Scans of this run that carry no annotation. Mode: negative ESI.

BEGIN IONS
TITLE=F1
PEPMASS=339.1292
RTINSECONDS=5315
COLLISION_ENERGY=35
207.1019 100
321.2592 68
295.1903 37
323.3406 21
160.9405 13
182.9691 12
311.2187 6
293.2091 5
267.2495 5
252.8484 4
112.9871 4
128.9915 3
211.1416 3
285.2147 3
END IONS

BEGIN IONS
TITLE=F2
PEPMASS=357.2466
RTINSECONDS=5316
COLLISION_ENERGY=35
339.2179 100
313.3470 15
341.3611 10
323.1523 9
299.3174 7
229.1634 7
285.2868 6
257.1190 5
297.2617 5
170.9108 5
329.1895 3
215.0327 3
311.2461 3
END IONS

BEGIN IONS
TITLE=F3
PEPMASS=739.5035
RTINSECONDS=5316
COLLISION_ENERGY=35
279.2928 100
695.3022 29
721.5654 8
537.4370 6
458.8987 6
463.4783 5
691.7042 5
571.2673 5
610.4940 4
401.7746 3
389.3491 3
653.5610 3
437.0416 3
END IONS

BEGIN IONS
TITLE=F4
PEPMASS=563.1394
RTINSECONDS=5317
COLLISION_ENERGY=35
269.1610 100
431.1826 22
255.3019 5
365.3386 5
443.4138 4
END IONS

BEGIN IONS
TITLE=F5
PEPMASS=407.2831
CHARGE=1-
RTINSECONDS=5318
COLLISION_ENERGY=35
389.4059 100
343.3563 6
END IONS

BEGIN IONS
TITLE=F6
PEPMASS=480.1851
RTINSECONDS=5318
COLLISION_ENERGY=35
461.5085 100
433.6984 70
282.3134 46
175.0127 38
435.2697 27
384.8743 22
462.4026 22
351.3124 21
281.2828 21
343.2567 21
277.3022 20
294.3260 19
334.4058 15
463.2271 14
END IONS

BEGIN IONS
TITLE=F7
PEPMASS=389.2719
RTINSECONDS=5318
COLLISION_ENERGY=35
371.2969 100
373.3445 17
372.3165 16
343.2801 5
END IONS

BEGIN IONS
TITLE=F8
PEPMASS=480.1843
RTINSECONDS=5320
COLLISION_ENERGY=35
433.7410 100
462.3616 73
444.1587 43
436.2109 35
471.0751 31
437.2063 20
399.1161 20
311.2185 19
255.7420 18
395.0016 17
281.0065 17
270.2563 14
353.1874 13
261.2257 13
END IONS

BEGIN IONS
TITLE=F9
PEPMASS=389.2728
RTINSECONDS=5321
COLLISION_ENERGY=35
371.3017 100
372.3162 12
373.2849 12
343.1418 4
END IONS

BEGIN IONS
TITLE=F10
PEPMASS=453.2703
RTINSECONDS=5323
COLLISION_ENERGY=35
407.3476 100
175.0231 12
355.3050 6
435.0875 4
END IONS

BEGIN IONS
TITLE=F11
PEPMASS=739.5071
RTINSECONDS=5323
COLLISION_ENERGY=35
477.2816 100
695.4594 97
721.8403 59
545.2046 41
717.3716 36
383.3221 34
557.5986 32
721.1878 26
273.0436 25
690.9105 22
679.3166 22
288.3404 21
678.4839 20
330.3297 20
END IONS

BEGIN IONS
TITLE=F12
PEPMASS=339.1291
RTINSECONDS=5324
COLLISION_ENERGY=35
207.0953 100
321.1951 62
323.3387 28
295.0867 23
183.0128 15
160.9980 13
285.0266 7
267.2155 6
311.3484 5
293.0583 5
321.9066 5
271.1963 4
293.9984 4
283.2097 4
END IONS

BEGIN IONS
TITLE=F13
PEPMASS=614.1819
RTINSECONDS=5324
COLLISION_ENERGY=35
595.9952 100
554.3975 83
455.2900 44
570.8775 37
325.3433 35
418.6709 31
385.0367 31
462.3341 30
511.4427 28
260.0644 27
569.7297 25
596.8318 24
551.6125 22
575.7670 20
END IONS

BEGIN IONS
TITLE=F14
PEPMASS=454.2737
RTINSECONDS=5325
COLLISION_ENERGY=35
408.4624 100
435.9412 6
174.9541 5
END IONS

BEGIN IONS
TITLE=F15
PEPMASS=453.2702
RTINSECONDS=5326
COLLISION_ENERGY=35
407.3573 100
175.0428 14
355.2943 5
435.0066 4
399.1511 4
END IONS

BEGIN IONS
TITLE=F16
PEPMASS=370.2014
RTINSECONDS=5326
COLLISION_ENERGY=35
180.0719 100
352.3763 68
207.0729 52
326.1653 42
353.3338 34
355.4349 23
206.1570 17
203.9787 14
273.1892 11
201.0042 9
175.0078 8
351.1605 7
328.2583 7
342.3989 7
END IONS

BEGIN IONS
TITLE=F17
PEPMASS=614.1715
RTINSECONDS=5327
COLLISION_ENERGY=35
577.6905 100
569.5721 89
557.3188 79
554.2891 74
348.9281 74
570.2789 67
551.2849 64
419.3484 56
443.1649 50
500.5934 47
595.9564 44
578.3589 40
567.4367 40
559.4149 35
END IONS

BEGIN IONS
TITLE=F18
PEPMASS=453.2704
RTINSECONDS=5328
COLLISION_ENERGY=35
407.3512 100
174.9733 14
435.0561 7
355.2150 6
END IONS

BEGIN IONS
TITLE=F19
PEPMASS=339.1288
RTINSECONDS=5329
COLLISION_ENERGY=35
207.1536 100
321.2654 59
323.1638 27
295.2948 24
183.0553 10
285.1772 8
161.0803 7
267.2487 6
311.2616 6
293.1675 5
249.2427 4
183.8880 4
129.1016 3
END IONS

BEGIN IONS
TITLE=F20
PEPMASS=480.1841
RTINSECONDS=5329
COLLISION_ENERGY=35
461.8532 100
436.4240 65
435.5261 57
339.2734 43
434.1655 43
355.2571 41
462.8003 39
433.4132 28
443.3048 28
437.7540 25
464.2499 22
281.2679 21
203.1461 21
408.9105 20
END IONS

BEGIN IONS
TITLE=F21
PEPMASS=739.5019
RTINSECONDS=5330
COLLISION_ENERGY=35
279.1891 100
695.5947 15
477.2015 14
721.1664 6
463.4481 5
713.0427 4
722.0883 4
END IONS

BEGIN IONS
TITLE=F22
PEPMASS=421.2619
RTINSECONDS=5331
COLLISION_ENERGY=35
375.1538 100
377.3224 74
339.3058 67
357.3813 66
325.2659 59
403.1289 57
353.1657 35
321.3860 17
299.0786 15
341.0759 15
349.0916 14
359.2037 14
211.2338 10
329.7160 10
END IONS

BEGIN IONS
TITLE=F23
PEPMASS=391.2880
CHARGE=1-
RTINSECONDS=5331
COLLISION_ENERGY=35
345.2120 100
373.3703 58
327.3651 18
374.4614 12
375.3129 12
347.0418 6
299.2249 4
347.9497 3
END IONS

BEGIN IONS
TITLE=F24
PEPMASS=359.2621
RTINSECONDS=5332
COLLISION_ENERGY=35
341.2785 100
343.1792 4
END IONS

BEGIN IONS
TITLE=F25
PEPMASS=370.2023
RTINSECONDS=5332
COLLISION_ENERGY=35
179.9843 100
326.1360 50
324.2984 48
352.3811 43
206.1206 18
231.1435 17
327.2499 10
207.2137 10
286.0637 9
355.3865 8
183.0946 7
189.1869 6
289.3007 6
307.8417 6
END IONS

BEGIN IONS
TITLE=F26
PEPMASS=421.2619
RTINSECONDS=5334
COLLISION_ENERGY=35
403.3693 100
377.1952 99
339.2590 53
209.0525 42
357.3682 39
211.1300 26
375.0519 24
321.3346 20
325.2919 19
377.9272 18
359.3275 16
259.3070 10
195.1487 10
415.4312 10
END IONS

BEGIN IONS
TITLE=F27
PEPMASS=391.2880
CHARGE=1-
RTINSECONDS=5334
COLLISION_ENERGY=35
345.3800 100
373.3123 66
327.2790 24
344.7791 14
371.3770 5
337.2878 5
255.2141 5
263.1732 4
329.3007 3
317.1619 3
END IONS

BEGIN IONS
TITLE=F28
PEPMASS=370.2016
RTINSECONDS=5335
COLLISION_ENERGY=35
180.0698 100
326.1633 47
351.9218 33
324.2662 21
355.3958 18
189.1176 12
206.1106 11
334.3465 11
298.3372 9
342.2123 9
286.1880 8
188.0982 6
307.7336 6
255.1447 6
END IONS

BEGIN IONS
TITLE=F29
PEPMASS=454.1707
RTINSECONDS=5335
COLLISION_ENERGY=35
407.3553 100
408.3961 58
175.0121 9
436.2199 5
356.1817 4
355.3937 4
400.1584 3
END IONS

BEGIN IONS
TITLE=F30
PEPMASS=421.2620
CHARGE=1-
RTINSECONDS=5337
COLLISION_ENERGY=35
377.3900 100
403.1418 70
375.0929 61
209.1790 57
357.2648 55
339.1645 29
403.8148 17
349.3295 17
210.8329 15
325.6883 15
399.3658 12
337.3226 11
325.0751 11
387.1633 10
END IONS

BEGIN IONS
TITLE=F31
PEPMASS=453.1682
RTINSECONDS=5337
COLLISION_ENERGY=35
407.3408 100
175.0165 10
435.1515 4
355.3001 3
END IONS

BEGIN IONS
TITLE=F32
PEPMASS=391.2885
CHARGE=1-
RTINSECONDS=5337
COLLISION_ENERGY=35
345.2421 100
373.2711 42
347.1921 8
299.3198 7
375.4265 7
308.9451 4
337.1753 4
239.2527 4
374.3547 4
329.3091 3
288.9523 3
END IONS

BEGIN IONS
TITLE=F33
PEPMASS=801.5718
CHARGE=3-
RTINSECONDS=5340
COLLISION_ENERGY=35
754.8241 100
755.5742 90
281.4978 82
757.1730 38
255.3873 31
673.5333 29
574.7543 29
654.8434 27
307.2544 24
657.4316 22
608.3364 22
499.2622 20
670.4079 18
783.4092 17
END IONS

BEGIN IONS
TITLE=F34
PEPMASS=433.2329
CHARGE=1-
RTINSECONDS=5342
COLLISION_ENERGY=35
387.3627 100
401.3634 55
389.2758 53
386.7124 52
152.9800 42
373.1795 40
359.3851 37
397.1831 37
417.0788 34
369.2968 31
371.3621 29
314.6794 25
341.3903 25
207.2165 20
END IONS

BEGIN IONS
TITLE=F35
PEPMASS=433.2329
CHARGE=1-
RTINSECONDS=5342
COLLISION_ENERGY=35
416.9783 100
208.8836 74
389.1712 74
225.1588 46
417.9238 42
363.1137 37
171.1014 29
339.0655 28
391.0421 26
371.4369 26
403.4367 23
220.9869 22
390.3258 22
399.2588 21
END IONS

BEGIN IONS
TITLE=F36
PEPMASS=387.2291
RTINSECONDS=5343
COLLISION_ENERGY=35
341.1254 100
371.4315 28
369.2535 25
207.1290 15
316.3862 12
344.2519 11
315.3631 11
274.3098 9
290.2093 8
331.3214 7
342.6915 6
261.1682 6
370.6685 5
303.3002 5
END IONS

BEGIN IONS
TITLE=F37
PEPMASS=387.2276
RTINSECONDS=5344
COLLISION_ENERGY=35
341.1356 100
371.2820 39
369.3960 23
316.2416 19
344.3589 19
261.3043 13
290.3080 12
207.0974 10
343.3663 9
274.2577 9
372.4237 8
315.2750 6
191.0232 6
368.7585 6
END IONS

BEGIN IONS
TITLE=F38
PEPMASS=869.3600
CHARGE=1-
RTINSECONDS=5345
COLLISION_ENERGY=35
851.6066 100
850.8456 80
833.7066 41
726.8100 34
639.1488 33
598.2945 31
599.5053 28
475.1070 22
808.7798 22
447.5156 22
773.3900 19
537.7195 19
830.6667 18
823.4764 16
END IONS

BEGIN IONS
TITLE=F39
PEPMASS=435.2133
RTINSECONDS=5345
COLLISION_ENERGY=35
417.1171 100
391.3463 76
225.1890 69
209.1354 52
247.0547 49
267.2026 38
153.0224 35
373.3943 30
287.3302 26
374.2962 25
336.4122 25
367.2217 23
334.8857 21
171.0485 19
END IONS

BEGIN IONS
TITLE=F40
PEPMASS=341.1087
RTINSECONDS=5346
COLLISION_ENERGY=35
178.9705 100
323.3534 59
325.3845 28
142.9746 21
324.3988 15
119.0247 13
296.6737 11
298.1488 10
112.9995 8
100.9568 8
160.9211 7
257.2977 6
305.3291 5
199.0320 4
END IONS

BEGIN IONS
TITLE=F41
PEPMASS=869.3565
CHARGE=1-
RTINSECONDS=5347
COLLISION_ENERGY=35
850.6908 100
801.5464 42
607.2657 42
837.4421 41
851.7255 32
855.2335 31
538.2239 25
822.5075 22
835.5728 20
786.4236 19
693.5987 16
327.0543 13
689.0281 12
560.6436 12
END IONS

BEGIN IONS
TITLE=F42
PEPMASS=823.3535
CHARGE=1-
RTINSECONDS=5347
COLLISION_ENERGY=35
269.0327 100
691.3786 44
563.4029 24
805.6044 9
804.5443 8
545.4114 7
311.0716 7
415.1540 6
673.3530 5
443.3622 5
567.3035 5
663.3874 3
786.8336 3
397.0604 3
END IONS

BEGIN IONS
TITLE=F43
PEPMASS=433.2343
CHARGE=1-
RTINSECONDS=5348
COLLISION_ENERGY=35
387.2822 100
415.1992 86
341.2167 39
401.0758 32
359.2366 31
153.0658 22
403.8533 22
389.2605 20
329.3463 20
417.1925 18
179.1227 18
369.2931 16
385.0145 15
280.8826 12
END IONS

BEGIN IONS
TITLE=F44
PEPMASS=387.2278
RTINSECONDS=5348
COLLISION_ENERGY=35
341.1590 100
371.3672 46
369.2718 24
316.2037 14
344.3539 12
343.2883 11
207.1576 11
274.1710 8
290.3164 7
370.3654 6
270.8990 4
124.9024 3
259.2455 3
END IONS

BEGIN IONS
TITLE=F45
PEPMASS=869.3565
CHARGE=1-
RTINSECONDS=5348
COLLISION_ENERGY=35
852.7514 100
851.4836 68
795.7963 67
823.5084 67
661.0607 63
855.7097 61
260.0947 55
782.7639 53
604.9236 41
724.0673 39
816.6020 38
776.8564 36
455.2704 32
600.3266 28
END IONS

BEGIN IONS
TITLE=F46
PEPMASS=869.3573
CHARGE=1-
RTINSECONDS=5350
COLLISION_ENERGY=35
822.4698 100
851.6760 79
636.1857 45
598.3592 44
759.0938 33
850.7188 31
823.5930 29
842.0453 27
730.8476 26
709.4346 23
538.9965 23
795.5749 21
679.5013 18
835.5769 17
END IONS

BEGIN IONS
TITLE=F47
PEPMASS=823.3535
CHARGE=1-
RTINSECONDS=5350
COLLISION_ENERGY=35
269.1499 100
691.5096 57
563.3159 50
545.3444 19
585.3191 10
804.4539 10
311.1073 7
443.3679 6
431.1366 6
567.4727 4
397.1577 4
805.4355 3
776.8959 3
END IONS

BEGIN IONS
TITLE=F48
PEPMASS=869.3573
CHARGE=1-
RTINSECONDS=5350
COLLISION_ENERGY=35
851.6619 100
852.5568 91
675.5134 84
837.4835 76
823.6805 76
547.3674 75
826.0004 57
653.4968 57
749.5357 48
609.0434 39
566.3326 39
455.3264 39
493.0012 35
526.3318 33
END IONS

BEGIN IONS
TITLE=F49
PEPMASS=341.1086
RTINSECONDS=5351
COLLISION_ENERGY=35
323.3558 100
179.0086 49
325.2472 27
297.3223 23
118.8696 22
160.9340 16
143.1189 12
131.0204 10
184.1078 10
112.9340 9
279.3145 8
198.9189 7
207.0528 4
174.9972 4
END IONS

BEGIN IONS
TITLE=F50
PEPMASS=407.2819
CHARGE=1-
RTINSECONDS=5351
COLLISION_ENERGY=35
389.3548 100
343.4018 7
END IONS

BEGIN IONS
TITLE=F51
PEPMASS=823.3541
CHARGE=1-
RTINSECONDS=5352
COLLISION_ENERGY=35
269.0661 100
691.4309 42
563.3484 36
545.2450 15
585.4620 14
567.3076 14
805.4277 11
397.1891 8
804.3980 5
268.0831 4
673.4304 4
443.3179 4
776.3588 3
END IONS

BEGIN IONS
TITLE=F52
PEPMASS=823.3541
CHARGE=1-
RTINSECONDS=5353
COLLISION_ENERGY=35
269.1010 100
563.3047 39
691.4070 24
585.3901 22
567.3250 16
270.1544 16
692.3927 15
545.3616 13
564.3092 11
311.1831 8
806.0009 7
397.2781 6
546.2039 5
443.2521 5
END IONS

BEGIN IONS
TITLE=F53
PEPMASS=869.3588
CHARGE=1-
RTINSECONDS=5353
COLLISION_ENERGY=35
851.7711 100
826.3228 43
539.9293 36
420.4326 35
526.5938 31
766.9243 30
823.1847 29
457.3094 28
805.9086 27
597.3643 26
705.6537 24
825.6109 23
352.0624 22
504.1685 19
END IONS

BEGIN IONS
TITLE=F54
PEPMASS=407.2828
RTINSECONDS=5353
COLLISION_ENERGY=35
389.3474 100
343.3068 9
END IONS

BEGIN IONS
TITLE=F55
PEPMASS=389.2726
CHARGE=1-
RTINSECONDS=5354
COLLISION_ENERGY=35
371.3181 100
372.3358 16
373.4167 10
343.3026 4
END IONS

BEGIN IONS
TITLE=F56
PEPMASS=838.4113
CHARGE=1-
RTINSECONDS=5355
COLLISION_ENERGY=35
794.5641 100
791.7137 78
819.5374 66
792.6941 51
755.6104 43
484.3018 39
820.4039 38
606.5152 31
825.3588 31
730.9706 25
793.7569 24
822.8343 22
807.1784 22
829.0790 21
END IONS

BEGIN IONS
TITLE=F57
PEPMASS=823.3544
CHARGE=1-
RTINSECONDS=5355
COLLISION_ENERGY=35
269.1451 100
692.4183 27
691.4536 27
563.1774 26
567.3114 20
270.1664 20
585.4047 20
545.2252 15
564.3460 13
443.3047 11
397.2309 10
805.4385 6
806.6667 5
423.1851 4
END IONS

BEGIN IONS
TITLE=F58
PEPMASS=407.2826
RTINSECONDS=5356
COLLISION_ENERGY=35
389.3559 100
END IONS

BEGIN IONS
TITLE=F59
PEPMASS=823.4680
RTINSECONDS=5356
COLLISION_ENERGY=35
269.0213 100
691.3959 43
563.1773 29
585.4300 16
545.2968 11
805.4376 10
567.3560 8
397.1814 7
443.1468 5
804.5859 5
311.1206 4
673.4616 4
564.3771 3
END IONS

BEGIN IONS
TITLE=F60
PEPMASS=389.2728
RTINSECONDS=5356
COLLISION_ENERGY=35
371.3126 100
343.2433 5
END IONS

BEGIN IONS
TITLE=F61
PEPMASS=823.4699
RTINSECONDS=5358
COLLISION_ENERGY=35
269.0473 100
691.4836 38
563.2999 37
585.3365 20
545.1904 19
567.4055 10
397.3259 7
779.0723 5
443.3072 4
730.8891 3
END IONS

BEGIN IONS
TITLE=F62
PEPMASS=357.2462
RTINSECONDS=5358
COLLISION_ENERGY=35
339.2840 100
313.2497 16
341.3094 14
311.1353 8
299.3229 7
297.2346 7
257.1730 7
285.2908 6
229.1572 6
271.0536 6
215.1293 5
243.2868 5
171.0268 5
201.1398 4
END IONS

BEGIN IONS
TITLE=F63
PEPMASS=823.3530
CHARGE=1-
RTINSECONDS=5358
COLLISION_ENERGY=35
269.0772 100
691.4103 39
563.2868 35
585.3427 21
545.3519 21
567.2985 12
692.3691 12
443.1630 10
564.4681 10
674.5524 8
397.2118 8
546.2557 8
270.1912 7
805.6979 7
END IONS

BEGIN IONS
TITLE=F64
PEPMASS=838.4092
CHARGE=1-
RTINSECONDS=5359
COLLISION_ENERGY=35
791.6396 100
820.8176 36
792.8622 29
794.6680 25
821.7266 22
742.7122 22
495.2943 19
806.8397 17
308.1152 17
560.4858 15
802.4783 12
613.1724 11
705.6701 10
454.4084 9
END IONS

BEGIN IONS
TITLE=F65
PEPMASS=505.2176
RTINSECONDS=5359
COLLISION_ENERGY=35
469.3672 100
487.2546 84
316.3621 40
267.0649 36
368.2555 29
461.4012 27
409.1625 24
451.3063 21
486.0734 16
425.4598 16
477.3454 15
433.3099 14
355.7294 14
339.1306 14
END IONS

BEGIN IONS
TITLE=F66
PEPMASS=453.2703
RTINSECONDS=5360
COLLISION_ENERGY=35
407.3443 100
175.0699 13
399.2292 8
434.9655 6
417.3755 6
355.3185 4
339.1844 4
END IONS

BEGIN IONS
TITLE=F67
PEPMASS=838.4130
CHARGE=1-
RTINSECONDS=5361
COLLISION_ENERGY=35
791.5385 100
819.8924 35
719.1821 31
820.7912 29
725.0356 27
307.8698 27
584.6499 22
509.3853 18
636.7735 18
751.6135 18
508.1987 16
692.6158 16
494.4401 15
484.2991 15
END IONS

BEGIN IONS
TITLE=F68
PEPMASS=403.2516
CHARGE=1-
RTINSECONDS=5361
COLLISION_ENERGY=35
385.2229 100
387.4277 58
357.2225 44
339.3792 41
359.2446 40
386.6670 14
281.8034 9
221.1438 7
231.0126 6
374.6503 6
318.9054 6
321.3075 5
150.9444 4
307.2151 3
END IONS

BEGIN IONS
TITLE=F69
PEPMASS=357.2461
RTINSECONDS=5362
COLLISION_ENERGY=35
339.3446 100
341.2805 14
313.3587 11
271.2498 9
243.1866 7
257.3154 6
323.2354 6
299.2547 5
315.2068 4
205.2600 4
187.1281 3
229.2545 3
311.1624 3
269.2909 3
END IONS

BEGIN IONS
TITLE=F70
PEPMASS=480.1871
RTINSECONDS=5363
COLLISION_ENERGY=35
434.6685 100
255.2744 84
433.4992 58
462.9338 54
417.1109 46
443.2387 29
398.9856 24
461.7353 24
167.1378 21
373.1994 16
399.6709 14
435.4391 14
369.4402 13
370.3442 13
END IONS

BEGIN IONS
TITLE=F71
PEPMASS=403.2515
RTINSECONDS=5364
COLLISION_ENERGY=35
357.1758 100
385.2196 70
387.2910 36
339.1851 26
315.3068 12
365.1786 11
367.3557 11
389.2619 5
375.0595 5
386.1173 5
148.8135 5
335.3486 5
306.9442 5
187.2317 4
END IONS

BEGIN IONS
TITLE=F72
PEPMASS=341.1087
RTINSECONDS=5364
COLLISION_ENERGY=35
323.2720 100
179.0581 82
296.2066 53
297.2589 44
325.2034 36
160.9487 27
322.3121 17
118.8730 15
142.9644 14
309.3158 13
324.1982 11
112.9998 9
281.3307 8
131.0248 6
END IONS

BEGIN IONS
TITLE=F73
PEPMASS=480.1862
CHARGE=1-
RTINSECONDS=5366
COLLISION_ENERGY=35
417.1075 100
255.1858 88
433.3414 73
462.0213 52
436.4721 39
434.2322 33
398.9922 28
281.2175 24
434.9113 21
355.2090 18
224.1287 18
227.2742 15
273.3141 14
462.8130 14
END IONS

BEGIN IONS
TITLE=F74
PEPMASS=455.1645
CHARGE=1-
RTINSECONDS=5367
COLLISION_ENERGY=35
174.9634 100
408.4027 66
409.3476 51
417.2723 51
399.1107 45
355.2877 31
339.1859 21
299.3474 19
357.2338 13
313.2982 12
325.1940 11
418.3566 11
401.2221 10
437.1321 9
END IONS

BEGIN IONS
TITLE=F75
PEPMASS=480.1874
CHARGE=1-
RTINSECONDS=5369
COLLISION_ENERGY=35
417.1294 100
433.7404 55
461.4383 47
299.1570 37
435.4639 32
399.1762 29
331.2085 28
436.1289 27
462.3176 20
442.9417 17
175.0065 17
434.7393 16
313.1678 15
293.2418 15
END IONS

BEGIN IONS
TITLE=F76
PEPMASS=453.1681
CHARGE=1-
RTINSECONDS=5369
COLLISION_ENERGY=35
174.9362 100
408.3512 53
417.1391 43
409.3600 38
399.1102 38
299.1526 25
355.3129 24
339.2198 19
418.2154 11
325.2493 11
313.2682 10
357.2890 9
400.1304 7
401.1706 6
END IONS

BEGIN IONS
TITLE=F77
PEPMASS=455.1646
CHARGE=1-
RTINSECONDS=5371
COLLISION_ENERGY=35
174.9660 100
417.1502 59
408.3631 47
399.1703 44
355.3418 27
409.4372 23
299.1876 18
339.1037 17
418.1158 16
357.3123 16
313.3068 14
325.2696 13
175.9825 11
400.2702 9
END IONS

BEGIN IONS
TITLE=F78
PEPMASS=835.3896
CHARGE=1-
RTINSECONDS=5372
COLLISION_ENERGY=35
788.6508 100
817.0930 71
416.8195 54
791.3469 45
489.5760 44
789.4466 39
399.3119 35
659.2812 30
591.9618 28
718.3289 28
387.2954 25
786.7753 23
772.0589 22
545.2779 21
END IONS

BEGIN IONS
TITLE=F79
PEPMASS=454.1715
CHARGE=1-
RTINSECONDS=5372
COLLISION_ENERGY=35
174.9574 100
407.3382 72
408.4195 52
417.1626 49
418.1573 43
399.2182 34
400.2688 30
176.0639 19
356.2614 18
355.1704 16
300.2493 12
339.2331 10
299.2418 9
314.3914 8
END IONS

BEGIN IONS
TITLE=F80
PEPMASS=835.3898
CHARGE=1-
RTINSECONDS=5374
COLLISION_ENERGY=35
791.5099 100
817.1647 100
816.4539 77
788.5890 62
421.3315 56
659.4149 53
713.0541 49
399.3533 41
687.5532 29
593.1342 27
452.4678 27
690.4656 25
617.4042 21
269.2873 21
END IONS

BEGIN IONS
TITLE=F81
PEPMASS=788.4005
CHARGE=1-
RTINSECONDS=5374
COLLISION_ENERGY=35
399.2026 100
417.0271 88
370.3907 69
339.1165 44
458.2090 43
457.3315 33
299.2369 28
456.5344 28
744.8624 27
492.1605 26
355.0855 25
325.1755 24
742.5556 22
720.0930 21
END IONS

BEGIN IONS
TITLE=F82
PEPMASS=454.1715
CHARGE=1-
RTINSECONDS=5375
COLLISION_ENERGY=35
174.9827 100
407.3479 61
418.2075 49
408.3388 48
400.2816 34
417.1579 30
176.0037 25
399.3479 24
300.2555 19
355.3402 15
356.2224 15
299.0862 11
340.2759 11
358.3040 9
END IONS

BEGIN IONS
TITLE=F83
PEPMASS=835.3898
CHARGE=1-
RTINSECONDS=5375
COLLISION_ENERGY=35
790.6946 100
753.5765 52
805.4715 48
790.0399 44
444.2985 39
706.5016 38
508.2250 32
684.4812 31
710.4782 31
597.4525 29
679.4792 28
657.2497 27
506.1185 27
791.4819 26
END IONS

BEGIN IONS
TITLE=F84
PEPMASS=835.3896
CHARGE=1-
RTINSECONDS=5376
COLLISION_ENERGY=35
417.4066 100
802.2457 55
816.7689 48
789.2932 41
728.2980 35
773.4040 35
283.2590 32
633.4077 31
369.4034 29
772.7444 29
748.1962 28
255.2849 26
601.5740 26
416.7863 24
END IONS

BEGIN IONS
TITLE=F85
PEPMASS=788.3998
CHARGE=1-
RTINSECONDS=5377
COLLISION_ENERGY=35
338.9872 100
299.2516 92
456.2819 87
458.2679 84
399.1440 78
417.1000 76
770.2966 71
370.3086 53
729.6337 52
743.7346 37
744.5004 36
678.4066 33
313.1657 32
465.2292 30
END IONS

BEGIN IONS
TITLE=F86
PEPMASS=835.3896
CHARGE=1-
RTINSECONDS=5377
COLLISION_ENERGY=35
657.2742 100
416.8838 82
818.5765 53
681.4998 49
817.7526 42
659.6224 42
790.6621 40
775.8520 37
435.5189 30
643.4885 29
713.5897 27
505.2486 25
356.1489 24
565.6374 24
END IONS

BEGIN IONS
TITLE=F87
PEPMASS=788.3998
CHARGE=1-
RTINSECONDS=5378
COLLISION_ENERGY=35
400.3960 100
371.1424 92
370.1910 85
695.8096 73
418.2706 72
399.3676 72
744.5262 67
458.3932 65
750.5314 65
745.4885 57
417.2288 44
326.1352 43
771.7532 39
742.5640 38
END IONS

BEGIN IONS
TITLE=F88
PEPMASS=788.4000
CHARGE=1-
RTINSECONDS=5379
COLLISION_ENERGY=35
417.1310 100
399.1766 75
370.2090 65
339.2384 45
299.3608 45
313.2769 39
357.3895 30
457.2283 22
770.3801 20
295.2341 20
329.3696 18
458.2573 16
297.2853 15
525.2275 14
END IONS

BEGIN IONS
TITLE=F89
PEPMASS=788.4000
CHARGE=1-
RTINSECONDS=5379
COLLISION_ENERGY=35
417.1769 100
339.9963 48
418.3298 45
399.3073 43
742.7521 36
299.1671 35
771.3743 34
339.2563 27
581.1071 26
745.8555 22
370.0378 22
713.5737 20
681.1389 20
355.3296 19
END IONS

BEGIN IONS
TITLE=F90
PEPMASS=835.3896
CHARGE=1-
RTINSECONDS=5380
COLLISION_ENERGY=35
790.8994 100
638.5080 91
506.2186 37
773.0535 33
616.6691 26
817.7295 25
489.0501 24
673.4903 24
703.5244 22
607.8039 21
600.7100 21
313.1665 20
800.4181 19
329.2226 18
END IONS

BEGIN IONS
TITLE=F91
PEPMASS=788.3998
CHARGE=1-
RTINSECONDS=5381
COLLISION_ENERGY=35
771.4108 100
742.7257 99
399.0334 91
400.2527 76
299.1887 59
371.2208 57
301.0566 53
417.2205 52
457.9838 49
325.1875 47
328.1004 46
295.8984 45
617.6633 40
311.3383 33
END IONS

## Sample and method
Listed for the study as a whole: Petroselinum crispum, blank sample
MS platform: LTQ-FT (Thermo Fisher Scientific)
This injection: cultivar: Paramount; treatment: cultivation shelf grown, 34S labeled; organism: Petroselinum crispum; tissue: root
Data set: LC-MS analysis of parsley
